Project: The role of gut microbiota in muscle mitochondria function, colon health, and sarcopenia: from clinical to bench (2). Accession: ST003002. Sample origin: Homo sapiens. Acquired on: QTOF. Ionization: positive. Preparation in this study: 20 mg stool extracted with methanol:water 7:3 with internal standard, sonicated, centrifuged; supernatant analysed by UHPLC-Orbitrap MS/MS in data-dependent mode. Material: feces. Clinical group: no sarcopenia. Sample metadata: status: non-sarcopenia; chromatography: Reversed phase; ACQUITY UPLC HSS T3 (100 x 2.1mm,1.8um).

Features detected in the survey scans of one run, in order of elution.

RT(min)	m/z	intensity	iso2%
2.73	246.2	4.4e2	-
2.73	359.2	4.3e2	-
2.73	345.2	4.0e2	-
2.73	215.1	3.4e2	-
2.73	354.1	3.0e2	-
2.73	230.1	2.5e2	-
2.74	240.0	1.2e3	-
2.74	334.0	8.9e2	-
2.74	275.0	5.3e2	-
2.74	332.2	2.6e2	-
2.74	84.1	2.6e2	-
2.75	218.0	1.4e3	-
2.75	265.2	1.3e3	-
2.75	135.9	9.8e2	-
2.75	276.1	7.1e2	-
2.75	438.1	6.1e2	-
2.75	403.1	5.5e2	-
2.75	317.1	5.3e2	-
2.75	127.1	4.4e2	-
2.75	177.0	4.4e2	-
2.75	202.1	3.5e2	-
2.75	286.1	3.2e2	-
2.75	120.1	1.1e3	-
2.75	86.1	1.0e3	-
2.75	83.1	6.2e2	-
2.75	79.1	3.8e2	-
2.76	210.1	1.1e3	-
2.76	180.1	9.8e2	-
2.76	213.1	7.8e2	-
2.76	72.1	4.0e2	-
2.76	235.1	2.8e2	-
2.77	268.1	4.8e2	-
2.77	225.1	3.8e2	-
2.77	407.2	3.2e2	-
2.78	169.1	9.6e2	-
2.78	153.1	9.1e2	-
2.78	137.1	7.8e2	-
2.78	221.0	6.7e2	-
2.78	183.1	6.5e2	-
2.78	141.1	5.9e2	-
2.78	167.1	4.6e2	-
2.78	227.1	4.6e2	-
2.78	183.1	4.4e2	-
2.78	171.1	3.7e2	-
2.79	165.1	1.4e3	-
2.79	301.1	1.1e3	-
2.79	281.1	9.5e2	-
2.79	149.1	6.5e2	-
2.79	261.1	5.0e2	-
2.79	123.1	4.3e2	-
2.79	302.2	4.3e2	-
2.79	111.0	3.7e2	-
2.79	91.0	2.9e2	-
2.80	278.0	7.3e2	-
2.80	350.2	6.3e2	-
2.80	463.2	4.9e2	-
2.80	175.0	4.3e2	-
2.82	145.0	3.7e2	-
2.84	278.2	1.2e3	-
2.84	369.1	5.0e2	-
2.84	126.0	2.6e2	-
2.85	130.2	1.2e3	-
2.85	220.2	6.5e2	-
2.85	302.2	5.4e2	-
2.85	191.0	3.2e2	-
2.85	257.0	1.3e3	-
2.85	363.2	8.5e2	-
2.85	358.2	5.6e2	-
2.85	72.0	2.6e2	-
2.87	141.0	4.4e2	-
2.87	360.2	2.7e2	-
2.88	175.0	6.1e2	-
2.88	160.0	3.1e2	-
2.89	318.2	5.1e2	-
2.89	242.2	4.2e2	-
2.90	199.2	4.2e2	-
2.90	125.0	3.4e2	-
2.90	105.0	4.1e2	-
2.91	291.2	6.3e2	-
2.91	130.2	4.8e2	-
2.91	137.0	3.3e2	-
2.91	263.0	3.2e2	-
2.92	191.2	3.7e2	-
2.93	331.2	1.0e3	-
2.93	425.2	8.0e2	-
2.93	144.1	5.5e2	-
2.93	104.1	4.1e2	-
2.93	263.1	2.7e2	-
2.94	188.1	1.5e3	-
2.94	141.1	3.3e2	-
2.95	227.1	4.3e2	-
2.95	237.1	3.2e2	-
2.95	181.0	1.2e3	-
2.95	153.1	6.7e2	-
2.95	243.1	5.8e2	-
2.96	291.2	3.7e2	-
2.96	273.0	3.7e2	-
2.97	274.2	9.3e2	-
2.97	197.1	3.7e2	-
2.97	266.2	3.0e2	-
2.99	272.1	2.4e2	-
3.00	195.1	1.3e3	-
3.00	86.1	9.1e2	-
3.00	227.1	6.3e2	-
3.00	267.2	3.8e2	-
3.00	279.1	4.9e2	-
3.01	81.1	5.6e2	-
3.02	330.2	8.1e2	-
3.02	272.2	5.2e2	-
3.03	95.1	8.6e2	-
3.03	229.1	5.8e2	-
3.03	114.0	5.1e2	-
3.03	141.1	4.2e2	-
3.04	113.1	1.4e3	-
3.04	217.2	1.0e3	-
3.04	223.0	1.0e3	-
3.04	265.1	8.0e2	-
3.04	195.1	7.1e2	-
3.04	207.1	6.4e2	-
3.04	146.1	5.2e2	-
3.04	264.1	4.1e2	-
3.04	283.1	3.8e2	-
3.04	155.1	2.6e2	-
3.05	167.1	8.3e2	-
3.05	306.1	3.3e2	-
3.05	354.1	1.1e3	-
3.05	402.2	7.7e2	-
3.06	340.2	1.4e3	-
3.06	248.1	7.5e2	-
3.06	407.2	7.1e2	-
3.06	253.1	5.6e2	-
3.06	262.0	5.5e2	-
3.06	269.1	5.5e2	-
3.06	309.1	5.4e2	-
3.06	307.2	4.3e2	-
3.06	107.1	4.3e2	-
3.06	251.1	4.1e2	-
3.06	322.2	4.0e2	-
3.06	416.0	3.5e2	-
3.07	181.0	1.5e3	-
3.07	272.2	1.1e3	-
3.07	267.1	1.0e3	-
3.07	383.1	1.0e3	-
3.07	281.0	9.8e2	-
3.07	135.0	7.6e2	-
3.07	403.1	7.4e2	-
3.07	247.2	6.1e2	-
3.07	281.1	4.7e2	-
3.07	283.1	4.0e2	-
3.07	297.1	3.7e2	-
3.07	463.2	3.4e2	-
3.07	269.1	3.2e2	-
3.07	77.0	3.0e2	-
3.08	158.1	1.2e3	-
3.08	333.2	6.4e2	-
3.08	87.0	5.2e2	-
3.08	123.1	4.7e2	-
3.08	214.1	3.7e2	-
3.09	79.1	4.0e2	-
3.09	202.0	3.4e2	-
3.09	91.0	3.1e2	-
3.10	279.2	1.5e3	-
3.10	127.0	9.5e2	-
3.10	113.0	4.6e2	-
3.10	120.1	4.0e2	-
3.10	295.1	1.3e3	-
3.10	151.1	5.0e2	-
3.10	137.0	3.3e2	-
3.11	227.1	9.9e2	-
3.11	204.1	6.9e2	-
3.12	213.1	6.5e2	-
3.12	209.1	4.4e2	-
3.13	165.1	6.8e2	-
3.13	301.1	4.7e2	-
3.13	330.2	4.4e2	-
3.13	311.1	3.3e2	-
3.14	169.1	5.8e2	-
3.14	219.1	4.7e2	-
3.14	175.0	4.4e2	-
3.14	269.1	4.3e2	-
3.14	191.1	3.5e2	-
3.15	470.1	7.6e2	-
3.15	223.1	6.7e2	-
3.15	387.2	6.3e2	-
3.15	237.1	4.2e2	-
3.15	93.1	3.6e2	-
3.15	125.0	4.7e2	-
3.15	81.0	4.6e2	-
3.16	225.1	1.3e3	-
3.16	153.1	8.8e2	-
3.16	95.0	7.4e2	-
3.16	313.2	7.2e2	-
3.16	244.1	4.1e2	-
3.16	263.0	3.2e2	-
3.16	91.0	3.1e2	-
3.17	258.2	9.1e2	-
3.17	187.1	8.4e2	-
3.17	158.1	4.5e2	-
3.17	323.1	4.2e2	-
3.17	53.0	4.1e2	-
3.17	175.0	4.0e2	-
3.17	307.1	3.3e2	-
3.17	191.1	2.6e2	-
3.18	167.1	1.4e3	-
3.18	211.1	7.8e2	-
3.18	153.1	5.0e2	-
3.18	308.1	4.7e2	-
3.18	251.1	4.6e2	-
3.18	127.1	4.5e2	-
3.18	137.0	3.1e2	-
3.19	181.0	1.3e3	-
3.19	209.1	9.4e2	-
3.19	302.2	6.9e2	-
3.19	477.2	6.8e2	-
3.19	472.3	5.6e2	-
3.19	149.1	3.8e2	-
3.19	277.1	1.2e3	-
3.19	255.1	5.4e2	-
3.19	193.1	5.4e2	-
3.19	171.1	3.8e2	-
3.19	239.1	3.8e2	-
3.19	315.1	3.6e2	-
3.19	144.1	3.2e2	-
3.19	72.0	3.2e2	-
3.20	183.1	7.2e2	-
3.20	362.2	5.9e2	-
3.20	215.1	5.0e2	-
3.21	207.1	8.9e2	-
3.22	109.1	5.1e2	-
3.22	125.1	3.0e2	-
3.23	249.1	5.4e2	-
3.23	113.1	5.3e2	-
3.23	269.1	5.0e2	-
3.23	197.1	4.8e2	-
3.23	325.1	4.3e2	-
3.23	446.3	4.2e2	-
3.23	141.1	3.8e2	-
3.23	272.9	3.7e2	-
3.23	316.2	2.8e2	-
3.24	211.1	5.5e2	-
3.24	175.0	5.0e2	-
3.24	453.2	1.5e3	-
3.24	415.3	9.2e2	-
3.24	169.1	5.5e2	-
3.24	271.1	4.4e2	-
3.24	253.1	4.3e2	-
3.24	241.1	3.4e2	-
3.24	87.0	3.1e2	-
3.24	130.2	2.5e2	-
3.25	143.0	9.5e2	-
3.25	257.2	6.9e2	-
3.25	291.1	5.9e2	-
3.25	241.1	3.0e2	-
3.25	289.9	2.7e2	-
3.26	334.1	4.2e2	-
3.26	97.1	4.1e2	-
3.26	274.1	4.0e2	-
3.26	193.1	4.0e2	-
3.26	271.1	3.7e2	-
3.26	281.1	3.5e2	-
3.26	356.2	3.5e2	-
3.26	85.1	3.0e2	-
3.27	447.2	6.8e2	-
3.27	251.1	6.5e2	-
3.27	418.1	5.2e2	-
3.27	127.1	3.6e2	-
3.28	309.2	7.1e2	-
3.29	287.1	6.6e2	-
3.29	74.9	2.3e2	-
3.29	303.1	1.3e3	-
3.29	359.1	9.5e2	-
3.29	94.0	4.2e2	-
3.31	273.1	3.2e2	-
3.32	293.1	4.2e2	-
3.34	521.3	1.1e3	-
3.34	516.3	1.1e3	-
3.34	209.1	5.3e2	-
3.35	279.2	1.5e3	-
3.35	120.1	3.7e2	-
3.36	393.2	1.2e3	-
3.38	347.1	7.7e2	-
3.38	272.2	4.4e2	-
3.38	332.2	3.3e2	-
3.39	497.2	9.6e2	-
3.39	387.1	4.8e2	-
3.39	175.0	4.5e2	-
3.39	329.1	4.3e2	-
3.39	305.2	6.8e2	-
3.39	251.1	3.7e2	-
3.40	392.2	8.9e2	-
3.40	114.0	2.5e2	-
3.41	247.2	4.2e2	-
3.41	81.1	4.1e2	-
3.42	227.1	1.4e3	-
3.42	123.1	6.2e2	-
3.42	211.1	4.3e2	-
3.43	169.1	5.2e2	-
3.43	87.1	3.7e2	-
3.43	253.1	3.4e2	-
3.43	440.3	3.2e2	-
3.44	209.1	6.9e2	-
3.44	81.1	5.1e2	-
3.44	241.1	4.1e2	-
3.44	137.0	2.7e2	-
3.45	164.1	3.5e2	-
3.46	254.1	1.4e3	-
3.46	214.1	6.8e2	-
3.47	211.1	4.6e2	-
3.48	405.2	9.6e2	-
3.48	275.1	8.3e2	-
3.48	265.1	6.0e2	-
3.48	184.1	3.5e2	-
3.49	165.1	7.2e2	-
3.49	283.1	4.4e2	-
3.49	69.0	3.7e2	-
3.49	263.0	3.5e2	-
3.49	130.2	3.0e2	-
3.49	144.1	4.9e2	-
3.49	71.0	3.4e2	-
3.49	151.1	3.0e2	-
3.49	399.1	2.8e2	-
3.51	239.1	1.1e3	-
3.51	339.0	2.2e2	-
3.52	541.3	7.0e2	-
3.52	153.1	4.2e2	-
3.53	245.2	1.1e3	-
3.53	170.1	4.3e2	-
3.53	146.1	4.2e2	-
3.54	249.1	4.6e2	-
3.54	111.1	3.2e2	-
3.54	210.1	2.9e2	-
3.54	132.0	2.6e2	-
3.54	95.0	6.9e2	-
3.54	81.1	6.2e2	-
3.54	221.1	5.3e2	-
3.54	195.1	4.2e2	-
3.54	107.1	3.9e2	-
3.55	143.0	9.7e2	-
3.55	251.1	5.9e2	-
3.55	181.1	5.8e2	-
3.55	344.3	5.3e2	-
3.55	285.1	4.1e2	-
3.55	91.1	3.3e2	-
3.55	149.1	3.0e2	-
3.56	323.2	1.6e3	-
3.56	307.1	7.7e2	-
3.56	326.2	6.3e2	-
3.56	243.1	3.1e2	-
3.57	183.1	6.3e2	-
3.57	345.1	5.6e2	-
3.57	93.1	5.4e2	-
3.57	199.1	5.2e2	-
3.57	253.1	4.4e2	-
3.57	283.2	4.3e2	-
3.57	127.1	4.0e2	-
3.57	313.2	3.6e2	-
3.57	321.1	2.8e2	-
3.58	223.1	5.4e2	-
3.58	141.0	3.9e2	-
3.58	402.3	3.5e2	-
3.58	193.1	3.4e2	-
3.58	85.1	3.2e2	-
3.59	87.0	7.7e2	-
3.59	109.1	3.4e2	-
3.59	305.1	9.9e2	-
3.59	425.2	4.2e2	-
3.59	327.1	3.8e2	-
3.59	309.1	3.5e2	-
3.60	257.0	1.3e3	-
3.60	279.1	8.5e2	-
3.60	158.0	3.7e2	-
3.60	72.0	3.1e2	-
3.61	344.2	9.5e2	-
3.61	273.0	2.9e2	-
3.61	121.1	2.7e2	-
3.62	453.3	1.5e3	-
3.62	475.3	8.8e2	-
3.62	105.0	5.3e2	-
3.62	295.1	3.7e2	-
3.63	585.3	4.9e2	-
3.64	241.1	6.2e2	-
3.64	109.1	5.1e2	-
3.64	309.2	4.7e2	-
3.64	357.2	4.6e2	-
3.64	125.1	3.8e2	-
3.65	226.1	4.5e2	-
3.65	193.1	2.7e2	-
3.65	285.1	2.7e2	-
3.66	209.1	1.5e3	-
3.66	225.1	1.1e3	-
3.66	270.2	9.0e2	-
3.66	267.1	7.5e2	-
3.66	123.1	6.9e2	-
3.66	241.1	6.5e2	-
3.66	149.1	4.4e2	-
3.66	213.1	2.8e2	-
3.67	323.2	1.3e3	-
3.67	167.1	1.2e3	-
3.67	345.1	1.1e3	-
3.67	281.1	8.9e2	-
